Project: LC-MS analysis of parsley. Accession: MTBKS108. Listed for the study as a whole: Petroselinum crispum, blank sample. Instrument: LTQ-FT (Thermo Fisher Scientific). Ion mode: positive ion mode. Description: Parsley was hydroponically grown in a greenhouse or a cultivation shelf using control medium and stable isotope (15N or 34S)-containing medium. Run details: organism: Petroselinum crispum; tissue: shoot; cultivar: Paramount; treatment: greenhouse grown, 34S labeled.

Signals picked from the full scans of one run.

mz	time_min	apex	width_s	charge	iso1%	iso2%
1148.6396	62.60	1.2e5	91	1	29	-
1111.8714	62.69	7.1e4	83	-	-	-
890.0987	62.69	4.7e4	73	-	-	-
244.1908	62.69	3.5e4	17	1	12	-
1111.6211	62.69	3.0e4	81	-	-	-
890.2982	62.73	4.1e4	71	-	-	-
919.1131	62.73	3.3e4	104	-	-	-
889.8972	62.73	2.7e4	71	1	41	-
1148.1403	62.77	4.4e4	91	-	-	-
918.9128	62.77	2.9e4	91	1	46	-
890.4988	62.77	2.9e4	81	-	-	-
1149.1404	62.81	9.8e4	88	1	12	-
1148.3898	62.81	8.0e4	88	1	77	-
919.7140	62.93	2.5e4	46	-	-	-
919.3131	63.06	3.6e4	84	-	-	-
1036.5067	63.36	5.3e4	28	1	58	17
1034.5116	63.36	3.1e4	28	1	53	-
1327.7108	63.49	6.6e4	59	-	-	-
996.0345	63.53	6.5e4	57	-	-	-
1329.0435	63.53	4.5e4	45	-	-	-
996.7838	63.57	5.8e4	64	1	16	-
995.7850	63.57	4.1e4	57	-	-	-
1328.3770	63.61	7.2e4	64	1	36	6
995.5353	63.61	3.2e4	52	-	-	-
316.2846	63.65	3.3e4	17	1	15	-
996.2843	63.69	7.2e4	57	1	43	-
1328.0436	63.69	7.1e4	62	-	-	-
1328.7102	63.69	6.2e4	62	1	28	-
996.5340	63.77	6.3e4	57	2	67	-
183.0863	64.15	2.8e4	150	-	-	-
926.4673	64.22	1.1e5	14	1	50	-
1006.4950	64.26	4.6e4	34	1	50	14
1004.4999	64.26	2.5e4	34	1	54	-
705.1815	64.30	3.7e4	23	1	37	-
183.0861	64.30	2.6e4	205	-	-	-
649.3427	65.50	9.6e4	16	1	34	6
631.3324	65.50	2.9e4	18	1	37	-
538.2633	65.54	2.9e4	28	1	31	-
1004.4790	65.66	3.3e4	26	1	52	15
929.4468	66.10	3.0e4	14	1	42	16
